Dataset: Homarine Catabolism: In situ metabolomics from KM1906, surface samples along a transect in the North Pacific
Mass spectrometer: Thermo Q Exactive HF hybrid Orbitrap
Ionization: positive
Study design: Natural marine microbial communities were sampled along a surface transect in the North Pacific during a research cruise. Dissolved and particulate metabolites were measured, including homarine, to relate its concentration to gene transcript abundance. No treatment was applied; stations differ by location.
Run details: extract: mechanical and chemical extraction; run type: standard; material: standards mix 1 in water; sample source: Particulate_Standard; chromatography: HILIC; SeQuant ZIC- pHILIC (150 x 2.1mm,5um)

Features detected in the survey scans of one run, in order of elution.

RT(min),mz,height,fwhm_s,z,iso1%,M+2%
19.95,105.034,3.5e4,24,-,-,-
19.95,179.054,2.5e4,5,-,-,-
19.96,227.245,4.7e4,17,-,-,-
19.96,230.085,3.1e4,31,-,-,-
19.98,343.296,3.7e4,78,-,-,-
19.98,96.056,3.1e4,32,-,-,-
19.98,84.045,2.6e4,22,-,-,-
19.98,167.013,2.5e4,15,-,-,-
19.99,122.687,2.9e4,46,-,-,-
19.99,93.041,2.7e4,7,-,-,-
19.99,159.022,2.4e4,9,-,-,-
20.01,470.939,3.0e4,8,-,-,-
20.03,175.990,3.1e4,14,-,-,-
20.03,71.030,2.7e4,10,-,-,-
20.03,648.887,2.5e4,15,-,-,-
20.03,375.117,2.5e4,16,-,-,-
20.04,454.961,3.9e4,31,-,-,-
20.04,254.999,3.7e4,31,-,-,-
20.04,336.326,3.2e4,25,-,-,-
20.06,184.075,4.5e4,62,-,-,-
20.06,123.113,2.6e4,5,-,-,-
20.07,88.051,3.3e4,37,-,-,-
20.07,102.029,3.1e4,43,-,-,-
20.07,229.199,3.0e4,25,-,-,-
20.07,145.028,2.8e4,26,-,-,-
20.07,197.995,2.6e4,5,-,-,-
20.07,100.087,2.5e4,26,-,-,-
20.09,95.546,4.8e4,32,-,-,-
20.09,177.026,3.7e4,18,-,-,-
20.10,102.128,2.8e4,24,-,-,-
20.12,350.017,2.5e4,12,-,-,-
20.12,185.117,2.5e4,11,-,-,-
20.13,308.991,5.0e4,194,-,-,-
20.13,343.154,3.8e4,60,-,-,-
20.15,439.996,3.9e4,7,-,-,-
20.15,159.975,2.8e4,9,-,-,-
20.15,121.102,2.7e4,12,-,-,-
20.16,272.970,2.9e4,11,-,-,-
20.16,307.957,2.7e4,9,-,-,-
20.18,77.039,5.5e4,6,-,-,-
20.18,271.275,4.7e4,62,-,-,-
20.18,73.066,4.2e4,18,-,-,-
20.18,98.990,3.2e4,27,-,-,-
20.18,234.134,3.2e4,33,-,-,-
20.18,133.967,2.7e4,6,-,-,-
20.18,647.885,2.6e4,14,-,-,-
20.18,84.056,2.5e4,9,-,-,-
20.18,498.917,2.4e4,12,-,-,-
20.19,236.954,4.0e4,137,-,-,-
20.19,125.096,3.4e4,7,-,-,-
20.19,134.964,2.4e4,11,-,-,-
20.19,107.086,2.4e4,12,-,-,-
20.21,126.035,4.3e4,99,-,-,-
20.21,109.102,3.3e4,25,-,-,-
20.21,251.985,3.2e4,12,-,-,-
20.21,71.030,3.0e4,6,-,-,-
20.22,247.961,3.9e4,5,-,-,-
20.22,208.967,3.3e4,27,-,-,-
20.22,316.000,3.0e4,23,-,-,-
20.22,289.985,2.7e4,12,-,-,-
20.24,97.065,2.7e4,34,-,-,-
20.24,175.990,2.7e4,34,-,-,-
20.24,89.060,2.6e4,10,-,-,-
20.24,353.936,2.5e4,9,-,-,-
20.25,144.052,5.0e4,15,-,-,-
20.25,523.896,3.2e4,6,-,-,-
20.25,99.067,3.2e4,18,-,-,-
20.25,155.107,3.0e4,15,-,-,-
20.25,161.013,2.9e4,7,-,-,-
20.27,77.039,6.9e4,4,-,-,-
20.27,278.995,4.5e4,28,-,-,-
20.27,130.086,3.7e4,47,-,-,-
20.27,225.985,3.1e4,14,-,-,-
20.27,110.060,2.7e4,11,-,-,-
20.27,304.249,2.5e4,12,-,-,-
20.30,227.249,5.0e4,23,-,-,-
20.30,171.138,3.3e4,35,-,-,-
20.30,206.934,2.8e4,14,-,-,-
20.33,101.060,3.1e4,28,-,-,-
20.33,127.076,2.7e4,5,-,-,-
20.33,253.953,2.5e4,13,-,-,-
20.34,77.039,6.0e4,11,-,-,-
20.34,99.988,3.7e4,5,-,-,-
20.34,141.091,3.3e4,14,-,-,-
20.36,88.051,2.8e4,18,-,-,-
20.36,128.019,2.5e4,14,-,-,-
20.36,603.895,2.5e4,13,-,-,-
20.37,122.687,3.1e4,9,-,-,-
20.37,647.885,2.8e4,12,-,-,-
20.37,241.155,2.7e4,13,-,-,-
20.37,167.013,2.5e4,19,-,-,-
20.39,141.114,2.9e4,85,-,-,-
20.39,203.007,2.6e4,5,-,-,-
20.39,122.097,2.5e4,8,-,-,-
20.40,142.048,4.3e4,43,-,-,-
20.40,438.998,3.3e4,35,-,-,-
20.40,198.185,3.1e4,18,-,-,-
20.40,229.950,2.4e4,8,-,-,-
20.42,159.008,4.4e4,24,-,-,-
20.42,272.970,2.8e4,9,-,-,-
20.42,398.968,2.7e4,10,-,-,-
20.42,125.082,2.6e4,5,-,-,-
20.43,84.056,2.4e4,7,-,-,-
20.45,416.979,5.1e4,44,-,-,-
20.45,497.919,3.4e4,43,-,-,-
20.45,91.030,3.4e4,39,-,-,-
20.45,227.024,3.0e4,31,-,-,-
20.45,375.116,2.5e4,8,-,-,-
20.45,112.076,2.4e4,18,-,-,-
20.46,100.040,3.1e4,12,-,-,-
20.46,72.045,2.5e4,7,-,-,-
20.48,243.017,3.6e4,18,-,-,-
20.48,543.942,3.2e4,43,-,-,-
20.48,181.122,2.8e4,15,-,-,-
20.48,272.143,2.5e4,19,-,-,-
20.49,394.007,3.8e4,24,-,-,-
20.51,85.051,3.4e4,9,-,-,-
20.51,98.985,3.3e4,31,-,-,-
20.51,150.977,3.1e4,8,-,-,-
20.51,327.001,3.0e4,18,-,-,-
20.52,77.039,5.8e4,10,-,-,-
20.52,289.984,4.2e4,16,-,-,-
20.52,139.123,3.2e4,35,-,-,-
20.52,201.001,2.6e4,9,-,-,-
20.52,106.038,2.6e4,27,-,-,-
20.52,470.939,2.5e4,7,-,-,-
20.54,60.067,2.5e4,15,-,-,-
20.54,87.056,2.5e4,14,-,-,-
20.55,74.061,1.1e5,165,-,-,-
20.55,123.117,3.7e4,26,-,-,-
20.55,153.033,3.5e4,19,-,-,-
20.55,230.065,3.3e4,44,-,-,-
20.55,97.077,3.0e4,17,-,-,-
20.55,241.999,2.7e4,19,-,-,-
20.55,257.962,2.6e4,6,-,-,-
20.57,183.078,4.1e4,45,-,-,-
20.57,242.996,3.7e4,25,-,-,-
20.57,105.034,3.6e4,46,-,-,-
20.57,211.097,3.1e4,59,-,-,-
20.57,426.949,2.4e4,7,-,-,-
20.58,219.989,3.0e4,6,-,-,-
20.58,544.940,2.9e4,25,-,-,-
20.58,173.081,2.8e4,8,-,-,-
20.58,123.395,2.7e4,12,-,-,-
20.60,438.999,3.6e4,30,-,-,-
20.60,523.896,3.1e4,23,-,-,-
20.60,177.026,3.0e4,22,-,-,-
20.61,118.986,2.7e4,5,-,-,-
20.63,91.030,2.5e4,6,-,-,-
20.63,151.097,2.4e4,13,-,-,-
20.66,96.053,3.4e4,54,-,-,-
20.66,99.988,2.5e4,13,-,-,-
20.67,113.108,1.2e5,373,-,-,-
20.67,497.919,3.8e4,5,-,-,-
20.67,247.961,3.7e4,53,-,-,-
20.67,304.248,3.0e4,11,-,-,-
20.69,517.893,2.9e4,9,-,-,-
20.69,99.971,2.9e4,24,-,-,-
20.69,345.942,2.5e4,9,-,-,-
20.69,108.057,2.4e4,12,-,-,-
20.69,102.128,2.4e4,8,-,-,-
20.72,91.055,7.5e4,78,-,-,-
20.72,262.050,4.2e4,19,-,-,-
20.72,107.086,3.8e4,41,-,-,-
20.72,206.934,3.5e4,34,-,-,-
20.74,96.056,7.7e4,6,-,-,-
20.74,97.040,7.3e4,24,-,-,-
20.74,137.057,5.6e4,7,-,-,-
20.74,127.073,4.8e4,25,-,-,-
20.74,142.123,3.4e4,37,-,-,-
20.74,108.045,3.2e4,15,-,-,-
20.74,118.123,3.2e4,16,-,-,-
20.74,113.071,3.2e4,71,-,-,-
20.74,121.966,2.7e4,6,-,-,-
20.75,85.052,8.1e4,7,-,-,-
20.75,95.061,7.2e4,20,-,-,-
20.75,159.022,5.9e4,9,-,-,-
20.75,120.056,5.6e4,9,-,-,-
20.75,114.067,3.8e4,9,-,-,-
20.75,144.138,3.7e4,46,-,-,-
20.75,85.077,3.3e4,8,-,-,-
20.75,278.995,3.2e4,10,-,-,-
20.77,70.066,1.1e5,21,-,-,-
20.77,69.045,4.6e4,21,-,-,-
20.77,142.048,3.3e4,13,-,-,-
20.77,139.112,3.0e4,25,-,-,-
20.77,164.136,2.8e4,9,-,-,-
20.78,370.991,4.0e4,99,-,-,-
20.78,183.033,3.7e4,91,-,-,-
20.78,122.097,3.1e4,26,-,-,-
20.78,110.060,2.9e4,10,-,-,-
20.78,113.046,2.9e4,8,-,-,-
20.78,98.990,2.4e4,18,-,-,-
20.80,140.997,1.1e5,92,-,-,-
20.80,127.076,4.0e4,5,-,-,-
20.81,157.134,4.2e4,84,-,-,-
20.81,213.077,4.2e4,51,-,-,-
20.81,302.998,3.1e4,15,-,-,-
20.83,77.039,6.8e4,15,-,-,-
20.83,136.000,3.4e4,13,-,-,-
20.83,102.029,3.2e4,35,-,-,-
20.83,99.067,3.1e4,13,-,-,-
20.83,97.051,2.9e4,20,-,-,-
20.83,211.062,2.5e4,12,-,-,-
20.84,216.095,8.5e4,43,-,-,-
20.84,80.980,4.5e4,20,-,-,-
20.84,83.039,4.4e4,27,-,-,-
20.84,89.060,3.9e4,21,-,-,-
20.84,416.979,3.2e4,5,-,-,-
20.84,60.067,2.9e4,5,-,-,-
20.84,260.009,2.9e4,27,-,-,-
20.84,544.939,2.7e4,6,-,-,-
20.84,523.896,2.5e4,6,-,-,-
20.86,191.957,5.2e4,33,-,-,-
20.86,215.019,4.7e4,24,-,-,-
20.86,199.054,4.3e4,47,-,-,-
20.86,101.060,4.0e4,15,-,-,-
20.86,353.936,3.6e4,9,-,-,-
20.86,181.123,3.4e4,19,-,-,-
20.86,111.081,2.7e4,5,-,-,-
20.86,105.074,2.6e4,16,-,-,-
20.86,169.122,2.5e4,7,-,-,-
20.87,201.021,3.3e4,6,-,-,-
20.87,125.096,2.5e4,11,-,-,-
20.87,394.008,2.5e4,7,-,-,-
20.89,123.117,3.6e4,17,-,-,-
20.89,186.186,2.9e4,8,-,-,-
20.89,462.146,2.9e4,11,-,-,-
20.89,98.985,2.8e4,15,-,-,-
20.89,517.892,2.7e4,5,-,-,-
20.90,224.037,6.5e4,50,-,-,-
20.90,327.001,3.3e4,16,-,-,-
20.90,117.989,2.8e4,18,-,-,-
20.90,196.961,2.8e4,19,-,-,-
20.90,84.045,2.8e4,29,-,-,-
20.90,97.065,2.5e4,20,-,-,-
20.90,84.019,2.4e4,16,-,-,-
20.92,72.045,2.7e4,10,-,-,-
20.92,100.040,2.5e4,19,-,-,-
20.93,454.961,3.6e4,34,-,-,-
20.93,116.953,3.2e4,4,-,-,-
20.93,543.942,2.9e4,22,-,-,-
20.93,171.138,2.5e4,4,-,-,-
20.95,115.095,5.1e4,68,-,-,-
20.95,208.967,3.8e4,26,-,-,-
20.95,102.128,3.5e4,11,-,-,-
20.95,161.096,3.3e4,56,-,-,-
20.95,230.085,2.8e4,44,-,-,-
20.96,227.251,5.3e4,34,-,-,-
20.96,542.941,4.1e4,27,-,-,-
20.96,497.919,3.5e4,21,-,-,-
20.96,159.065,3.2e4,65,-,-,-
20.96,228.019,2.7e4,18,-,-,-
20.98,141.091,4.1e4,36,-,-,-
20.98,169.122,3.2e4,21,-,-,-
20.98,115.956,3.0e4,21,-,-,-
20.98,108.045,2.6e4,6,-,-,-
20.99,97.077,3.8e4,13,-,-,-
21.01,272.143,2.7e4,5,-,-,-
21.01,173.081,2.6e4,7,-,-,-
21.01,99.971,2.5e4,20,-,-,-
21.01,453.929,2.4e4,9,-,-,-
21.01,81.521,2.4e4,14,-,-,-
21.02,77.039,7.9e4,21,-,-,-
21.02,107.071,4.9e4,65,-,-,-
21.02,167.107,3.7e4,8,-,-,-
21.02,130.086,3.5e4,14,-,-,-
21.02,153.091,3.1e4,22,-,-,-
21.02,227.024,2.8e4,16,-,-,-
21.04,73.065,2.9e4,17,-,-,-
21.04,136.000,2.6e4,7,-,-,-
21.04,375.117,2.4e4,9,-,-,-
21.04,115.076,2.4e4,28,-,-,-
21.05,228.105,2.9e4,10,-,-,-
21.05,174.993,2.7e4,5,-,-,-
21.05,98.991,2.7e4,6,-,-,-
21.05,398.968,2.6e4,10,-,-,-
21.07,125.071,9.4e4,178,-,-,-
21.07,544.940,4.1e4,14,-,-,-
21.07,499.952,3.3e4,12,-,-,-
21.07,99.988,3.1e4,60,-,-,-
21.07,198.149,2.6e4,14,-,-,-
21.07,128.107,2.4e4,10,-,-,-
21.08,126.066,3.1e4,37,-,-,-
21.08,89.060,3.0e4,6,-,-,-
21.10,498.917,3.4e4,13,-,-,-
21.10,254.999,2.6e4,15,-,-,-
21.13,60.058,1.0e5,4,-,-,-
21.13,243.017,3.8e4,30,-,-,-
21.13,88.051,3.3e4,52,-,-,-
21.13,229.950,3.3e4,10,-,-,-
21.13,183.036,2.8e4,14,-,-,-
21.13,271.274,2.7e4,14,-,-,-
21.13,101.060,2.6e4,10,-,-,-
21.14,175.119,3.1e4,17,-,-,-
21.14,175.054,2.7e4,6,-,-,-
21.17,228.232,4.1e4,60,-,-,-
21.17,183.102,2.7e4,14,-,-,-
21.17,164.136,2.6e4,7,-,-,-
21.19,216.095,7.7e4,20,-,-,-
21.19,523.896,2.7e4,8,-,-,-
21.19,222.024,2.4e4,7,-,-,-
21.20,73.532,1.0e5,39,-,-,-
21.20,100.113,7.7e4,133,-,-,-
21.20,139.123,3.3e4,13,-,-,-
21.22,267.977,4.2e4,42,-,-,-
21.22,649.884,2.6e4,14,-,-,-
21.22,103.551,2.6e4,15,-,-,-
21.22,121.966,2.5e4,13,-,-,-
21.22,350.017,2.4e4,7,-,-,-
21.23,211.097,3.8e4,16,-,-,-
21.23,98.978,3.8e4,49,-,-,-
21.23,122.097,2.8e4,29,-,-,-
21.23,106.038,2.7e4,46,-,-,-
21.23,171.138,2.7e4,24,-,-,-
21.23,108.045,2.4e4,24,-,-,-
21.25,180.073,3.5e4,6,-,-,-
21.26,191.957,4.1e4,28,-,-,-
21.26,81.521,3.1e4,5,-,-,-
21.26,143.107,2.6e4,9,-,-,-
21.28,261.006,2.9e4,19,-,-,-
21.29,242.996,3.0e4,19,-,-,-
21.29,167.107,2.9e4,37,-,-,-
21.29,127.076,2.7e4,21,-,-,-
21.29,285.975,2.4e4,10,-,-,-
21.29,62.982,2.4e4,8,-,-,-
21.31,161.096,4.3e4,47,-,-,-
21.31,327.001,3.1e4,15,-,-,-
21.31,177.026,3.0e4,14,-,-,-
21.31,199.053,2.9e4,8,-,-,-
21.32,227.247,4.1e4,5,-,-,-
21.32,109.102,3.7e4,84,-,-,-
21.32,110.060,3.4e4,7,-,-,-
21.32,343.154,3.2e4,33,-,-,-
21.32,134.964,3.1e4,16,-,-,-
21.32,102.128,3.0e4,46,-,-,-
21.32,228.019,2.8e4,18,-,-,-
21.34,77.039,7.7e4,23,-,-,-
21.34,230.065,3.1e4,34,-,-,-
21.34,123.396,2.8e4,21,-,-,-
21.34,91.030,2.5e4,15,-,-,-
21.34,172.153,2.4e4,11,-,-,-
21.35,60.058,9.6e4,27,-,-,-
21.35,174.993,4.0e4,18,-,-,-
21.35,397.972,3.6e4,24,-,-,-
21.35,98.061,3.0e4,15,-,-,-
21.35,196.961,2.9e4,17,-,-,-
21.35,115.956,2.9e4,20,-,-,-
21.37,416.979,4.4e4,54,-,-,-
21.37,398.968,3.8e4,17,-,-,-
21.37,118.123,3.3e4,38,-,-,-
21.37,141.114,3.3e4,7,-,-,-
21.37,133.967,3.0e4,25,-,-,-
21.37,438.998,3.0e4,22,-,-,-
21.37,206.934,2.7e4,24,-,-,-
21.37,187.126,2.4e4,14,-,-,-
21.38,89.060,3.3e4,31,-,-,-
21.38,227.024,3.0e4,21,-,-,-
21.38,181.122,2.9e4,16,-,-,-
21.38,112.076,2.8e4,14,-,-,-
21.38,523.896,2.6e4,10,-,-,-
21.40,167.013,3.0e4,9,-,-,-
21.40,169.122,2.6e4,10,-,-,-
21.40,98.985,2.3e4,9,-,-,-
21.41,247.961,4.5e4,24,-,-,-
21.41,101.060,2.6e4,24,-,-,-
21.43,218.003,5.9e4,43,-,-,-
21.43,128.019,2.8e4,16,-,-,-
21.43,241.155,2.7e4,11,-,-,-
21.43,122.687,2.6e4,22,-,-,-
21.44,155.107,3.8e4,12,-,-,-
21.44,105.034,3.8e4,58,-,-,-
21.46,71.030,3.6e4,36,-,-,-
21.46,173.081,3.2e4,6,-,-,-
21.47,134.999,1.2e5,58,-,-,-
21.47,107.071,4.4e4,20,-,-,-
21.47,240.986,3.2e4,12,-,-,-
21.47,190.050,2.7e4,28,-,-,-
21.47,647.885,2.7e4,9,-,-,-
21.49,343.296,3.4e4,33,-,-,-
21.49,84.045,2.9e4,13,-,-,-
21.49,175.990,2.8e4,15,-,-,-
21.49,111.081,2.6e4,21,-,-,-
21.49,161.013,2.4e4,8,-,-,-
21.49,213.279,2.4e4,6,-,-,-
21.50,142.002,1.1e5,77,-,-,-
21.50,503.913,4.1e4,26,-,-,-
21.50,96.056,2.8e4,14,-,-,-
21.50,199.053,2.7e4,4,-,-,-
21.50,439.995,2.6e4,15,-,-,-
21.52,454.961,4.2e4,32,-,-,-
21.52,197.995,3.5e4,51,-,-,-
21.52,497.919,3.2e4,9,-,-,-
21.52,159.975,3.1e4,5,-,-,-
21.52,100.040,3.0e4,7,-,-,-
21.52,242.996,2.9e4,16,-,-,-
21.54,102.029,3.4e4,29,-,-,-
21.54,79.019,2.9e4,10,-,-,-
21.54,128.107,2.5e4,14,-,-,-
21.55,219.990,3.2e4,24,-,-,-
